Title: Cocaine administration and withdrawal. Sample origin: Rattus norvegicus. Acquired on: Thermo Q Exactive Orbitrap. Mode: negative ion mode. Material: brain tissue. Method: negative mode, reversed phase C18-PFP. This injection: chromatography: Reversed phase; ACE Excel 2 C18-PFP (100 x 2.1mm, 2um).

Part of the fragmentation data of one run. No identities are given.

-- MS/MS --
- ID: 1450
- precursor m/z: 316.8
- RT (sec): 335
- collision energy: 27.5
mz        RA
297.5     100
296.6     8
298.6     8
285.2     6
315.2     3

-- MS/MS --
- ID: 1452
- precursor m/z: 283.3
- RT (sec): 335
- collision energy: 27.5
mz        RA
283.3     100
265.3     72
266.3     13
255.6     3
227.2     2
263.1     2
253.3     1
83.0      1
107.4     1
124.9     1

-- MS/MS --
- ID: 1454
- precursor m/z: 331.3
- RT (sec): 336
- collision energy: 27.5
mz        RA
313.3     100
314.3     23
331.3     4

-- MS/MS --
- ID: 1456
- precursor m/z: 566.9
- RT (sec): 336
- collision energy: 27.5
mz        RA
535.6     100
534.5     73
339.3     71
549.5     60
547.6     58
336.5     53
311.3     48
533.4     47
337.5     41
313.5     41
566.6     39
522.5     38
364.4     38
365.3     28
548.6     28
550.8     26
312.4     25
309.4     24
475.3     23
518.7     22
517.3     21
310.5     21

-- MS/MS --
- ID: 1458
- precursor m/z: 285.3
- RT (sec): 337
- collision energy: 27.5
mz        RA
266.4     100
285.3     18
267.4     8
174.0     6
191.1     4
183.2     2
268.3     2
135.2     2
241.3     1
270.1     1
159.0     1

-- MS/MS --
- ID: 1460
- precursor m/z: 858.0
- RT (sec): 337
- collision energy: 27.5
mz        RA
553.4     100
554.3     85
794.5     76
391.3     62
735.5     57
392.3     48
255.2     33
795.4     32
256.2     31
709.4     25
600.4     24
241.1     22
579.4     21
780.3     16
555.4     16
736.4     16
571.3     15
779.1     14
572.3     14
793.9     14
297.2     12
577.4     10

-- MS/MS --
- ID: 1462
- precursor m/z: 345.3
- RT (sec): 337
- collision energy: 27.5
mz        RA
313.3     100
314.3     23
331.3     5
327.4     2
332.4     1

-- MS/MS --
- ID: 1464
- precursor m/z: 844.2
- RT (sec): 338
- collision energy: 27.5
mz        RA
723.5     100
782.5     99
697.6     37
724.4     23
767.5     13
696.9     6
792.5     6
768.5     3
695.6     2
769.4     1
793.4     1
780.4     1
783.2     1

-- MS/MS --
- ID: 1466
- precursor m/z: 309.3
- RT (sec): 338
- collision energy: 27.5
mz        RA
291.3     100
309.3     23
292.3     16
265.1     13
283.6     6
155.2     4
94.8      3
235.7     2
183.4     2
195.1     2
137.2     2
275.8     2
266.0     2
264.4     2
211.1     1
189.1     1
170.3     1
110.9     1

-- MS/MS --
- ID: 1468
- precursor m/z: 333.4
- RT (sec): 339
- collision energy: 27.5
mz        RA
314.3     100
315.3     20
316.3     2

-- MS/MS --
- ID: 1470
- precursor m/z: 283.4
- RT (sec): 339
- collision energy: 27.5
mz        RA
283.3     100
265.3     96
253.1     18
239.1     18
264.5     16
135.1     13
199.1     9
267.5     8
175.3     7
174.4     7
187.3     5
250.1     5
242.2     4
266.4     4
228.0     4
161.2     3
221.1     3
223.1     3
108.9     3
211.2     3
251.7     3
263.3     3

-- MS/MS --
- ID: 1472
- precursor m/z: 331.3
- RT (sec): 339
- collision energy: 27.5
mz        RA
313.3     100
314.3     24
331.2     4
